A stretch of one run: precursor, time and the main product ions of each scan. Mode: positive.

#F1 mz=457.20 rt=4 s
strong (>30%): 397.2118
medium (5-30%): 130.8350 188.1084 190.1589 212.7595 273.1295 287.8799 311.2118 330.9542 345.3849 349.2021 351.9940 417.8611 439.2216
weak (<5%): 263.1004

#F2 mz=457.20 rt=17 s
strong (>30%): 397.2112
medium (5-30%): 188.1075 274.3073 363.3286 399.9476 439.2220 441.0502 445.0220

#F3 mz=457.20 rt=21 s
strong (>30%): 397.2125
medium (5-30%): 153.0618 170.2210 188.1075 236.8875 253.0387 336.9725 341.1069 375.2652 403.4340 439.2165

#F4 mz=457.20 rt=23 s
strong (>30%): 397.2118
medium (5-30%): 169.9572 188.1092 310.0762 313.1689 320.0708 421.0132 434.8232 439.2237 449.4306
weak (<5%): 156.0916

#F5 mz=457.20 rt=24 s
strong (>30%): 397.2116
medium (5-30%): 129.0438 164.1853 188.1072 188.1648 193.1850 228.8196 258.1810 423.2325 439.2199

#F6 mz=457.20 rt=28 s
strong (>30%): 397.2126
medium (5-30%): 147.9443 188.1078 350.7875 368.4433 442.7989

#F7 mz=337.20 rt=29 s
strong (>30%): 144.0803 240.9526 320.1636
medium (5-30%): 173.1066 222.9419 258.9618 305.1649 308.9264
weak (<5%): 135.0381 177.1668 186.7887 262.8991 271.0286 280.9093 326.9361

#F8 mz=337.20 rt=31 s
strong (>30%): 240.9520
medium (5-30%): 144.0808 222.9388 222.9553 258.9635 305.1653 308.9298 320.1638 326.9400
weak (<5%): 173.1066 257.1585 292.9312 308.9022 319.1594

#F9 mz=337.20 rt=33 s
strong (>30%): 174.8958 318.9379
medium (5-30%): 122.9242 156.8852 252.8824 276.9275 290.9661 319.0883
weak (<5%): 216.9066 246.9171 258.9168 305.1643

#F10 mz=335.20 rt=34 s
strong (>30%): 203.0525 275.0735 317.0839
medium (5-30%): 173.0206 245.0627 261.0369 305.0836
weak (<5%): 173.0411 180.9034 215.0505 287.0732

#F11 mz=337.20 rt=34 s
strong (>30%): 174.8954 175.0572 318.9373
medium (5-30%): 156.8851 216.9056 276.9259 319.0855
weak (<5%): 185.0413 205.0675 246.9173 292.8219 305.1624 319.1609

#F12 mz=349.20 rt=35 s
strong (>30%): 136.0614 137.0656 203.0522 331.0977
medium (5-30%): 169.0474 169.0679 173.0419 175.1180 187.0571 187.0787 217.0313 217.0673 229.0195 229.0569 245.0637 247.9133 259.0791 275.0733 288.0930 289.0409 289.0881 331.0645 332.0842
weak (<5%): 120.0390 191.8022 199.0212 217.0996 247.0319 247.9516 251.7542 271.1292 290.1262 302.2060 306.1048 315.1198 324.9297

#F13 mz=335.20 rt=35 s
strong (>30%): 261.0372 275.0740 317.0862
medium (5-30%): 173.0210 173.0411 203.0528 243.0269 245.0636 282.0617 289.1351 300.0707 317.1323
weak (<5%): 98.9842 155.0106 163.0609 171.0291 185.0425 199.0721 251.1254 261.1372 289.1046 299.0884 303.1195 305.0848 307.1455 318.0844

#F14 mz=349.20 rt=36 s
strong (>30%): 136.0618 137.0658 203.0527 229.0178 289.0402 331.0987
medium (5-30%): 169.0463 169.0676 175.1191 187.0372 187.0575 217.0681 219.0201 245.0625 247.0287 259.0300 259.0777 275.0749 289.0858 289.1342 317.1260 331.0554
weak (<5%): 317.0833 332.0814

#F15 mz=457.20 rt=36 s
strong (>30%): 397.2119
medium (5-30%): 188.1079 235.7694 239.1594 263.1088 263.7558 264.2363 276.8446 277.1251 284.0057 295.1067 295.1366 320.9736 325.1518 329.1894 336.9463 358.9280 360.1352 367.8217 376.1806 413.1384 439.2243
weak (<5%): 127.0041 138.8679 178.7855 302.8596

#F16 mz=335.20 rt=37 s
strong (>30%): 261.0368
medium (5-30%): 173.0208 203.0526 243.0265 275.0737 317.0857
weak (<5%): 98.9840 155.0104 163.0600

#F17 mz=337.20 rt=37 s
strong (>30%): 174.8956 175.0573 318.9377
medium (5-30%): 144.0798 146.1370 156.8846 157.1280 217.0178 247.0299 263.0413 273.1085 276.9263 287.1234 294.8302 301.1048 305.1655 320.1646
weak (<5%): 114.8505 185.0410 191.8044 196.1077 222.1066 260.9815

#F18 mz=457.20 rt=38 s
strong (>30%): 397.2123
medium (5-30%): 127.0540 188.1082 220.2045 253.8775 320.9751 336.9476 423.8644 425.0239 438.9690

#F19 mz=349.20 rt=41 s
strong (>30%): 136.0616 137.0657 289.0397
medium (5-30%): 137.0580 169.0679 203.0532 229.0182 251.0054 259.0293 269.0168 331.0502 331.1007
weak (<5%): 277.0384

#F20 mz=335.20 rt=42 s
strong (>30%): 261.0369
medium (5-30%): 173.0208 203.0528 243.0257 244.9343 275.0734 316.9497 317.0845
weak (<5%): 98.9844 109.0283 155.0109 163.0603 214.9261 236.9905 274.9431 282.0602 289.0013 300.0723

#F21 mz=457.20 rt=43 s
strong (>30%): 397.2117
medium (5-30%): 188.1074 240.9707 439.2224 454.3510
weak (<5%): 135.1599

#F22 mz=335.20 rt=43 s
strong (>30%): 173.0205 261.0367 275.0734
medium (5-30%): 112.0518 153.0102 203.0532 244.9374 245.0640 274.9430 279.1500 288.8729 288.9995 300.0726 302.9449 316.9468 317.0845 318.0825
weak (<5%): 119.1451 149.8615 231.2272 248.2025 307.9615

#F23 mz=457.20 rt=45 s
strong (>30%): 397.2122
medium (5-30%): 188.1078 192.1032 200.0102 337.3642 365.1798 439.2192

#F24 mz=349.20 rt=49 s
strong (>30%): 230.9808 248.9928
medium (5-30%): 264.2629 317.0013 330.9972
weak (<5%): 174.1637 276.9445

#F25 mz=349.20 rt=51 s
strong (>30%): 230.9811 248.9927
medium (5-30%): 148.1925 159.1003 249.0292 293.1433 331.0330 331.1084
weak (<5%): 109.1480 119.8558 132.1771 198.0764 225.8774 261.2300

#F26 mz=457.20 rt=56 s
strong (>30%): 397.2116
medium (5-30%): 142.0085 148.8870 188.1080 197.1958 242.1496 265.1146 365.1871 371.3114 439.2196

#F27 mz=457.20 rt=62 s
strong (>30%): 397.2117
medium (5-30%): 145.0347 159.1672 188.1066 196.0894 282.7375 426.5074 439.2230
weak (<5%): 159.9970

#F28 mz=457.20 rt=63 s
strong (>30%): 397.2122
medium (5-30%): 145.8455 162.0924 188.1080 193.0340 293.8879 295.0763 296.9276 309.2520 319.1729 337.2335 356.7338 387.8759 429.1863 439.2221

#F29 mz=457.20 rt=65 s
strong (>30%): 397.2115
medium (5-30%): 128.9065 156.1795 188.1080 255.8858 295.0783 307.2344 346.6988 367.9476 428.7396 450.8291

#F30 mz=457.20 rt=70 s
strong (>30%): 397.2120
medium (5-30%): 182.2014 188.1078 243.0396 254.0640 256.7601 257.8849 264.1373 450.4016

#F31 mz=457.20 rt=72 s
strong (>30%): 397.2117
medium (5-30%): 127.1141 170.9086 188.1077 218.7929 218.8308 296.7358 416.0974 436.7722

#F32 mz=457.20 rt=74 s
strong (>30%): 397.2116
medium (5-30%): 156.0863 162.1905 188.1074 258.0782 258.2234 327.6609 340.1576 353.6984 434.1175 434.4499 439.2200 450.7828

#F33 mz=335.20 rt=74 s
strong (>30%): 261.1384 289.1335 307.1437
medium (5-30%): 97.0546 104.0326 206.7565 232.1103 263.1550 291.1501 306.1107 317.1274 328.7287
weak (<5%): 91.8842 118.1557

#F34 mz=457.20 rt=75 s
strong (>30%): 397.2124
medium (5-30%): 156.9560 181.1401 188.1078 205.1248 216.1698 216.7899 288.1351 295.1029 321.0166 324.1033 439.2206

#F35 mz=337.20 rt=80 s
strong (>30%): 163.0390
medium (5-30%): 144.0812 305.1656 319.0809 320.1637
weak (<5%): 139.0387 145.0280 170.9373 181.0496 308.1660

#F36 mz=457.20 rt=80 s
strong (>30%): 397.2121 411.0221
medium (5-30%): 188.1083 249.2083 295.1086 351.0700 358.1965 411.0964
weak (<5%): 131.0275 204.1468 278.8949 308.2264 350.9727 451.0640

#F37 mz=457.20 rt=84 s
strong (>30%): 397.2118 411.0216 439.1017
medium (5-30%): 188.1082 197.1306 261.1429 310.2122 358.1969 359.1346 413.4108
weak (<5%): 146.1288 257.2700 312.6996

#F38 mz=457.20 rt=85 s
strong (>30%): 397.2126 411.0225 439.1000
medium (5-30%): 188.1081
weak (<5%): 166.9331 298.7931 330.0027 358.1938 386.4607

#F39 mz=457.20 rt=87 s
strong (>30%): 397.2123
medium (5-30%): 148.1032 188.1095 190.0881 203.8593 240.2857 253.2213 319.7110 338.6833 357.1725 411.0218 431.8099 439.1031

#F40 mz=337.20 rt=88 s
strong (>30%): 163.0391
medium (5-30%): 144.0806 145.0290 181.0501 305.1658 319.1441 320.1647
weak (<5%): 117.0334 273.0761 309.1596 319.0805

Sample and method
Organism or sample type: Catharanthus roseus
MS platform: LTQ Orbitrap Elite
Preparation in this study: Petal crude extract in methanol; LC-ESI-Orbitrap (LTQ Orbitrap Elite), positive ion mode, targeted MS/MS on selected precursor m/z values.
Material: petal
Method: positive mode, targeted MS/MS precursors 335, 337, 349, 457
Extract: methanol crude extract
Study: Vinca alkaloid analysis of the petal of Catharanthus roseus by LC-ESI-Orbitrap
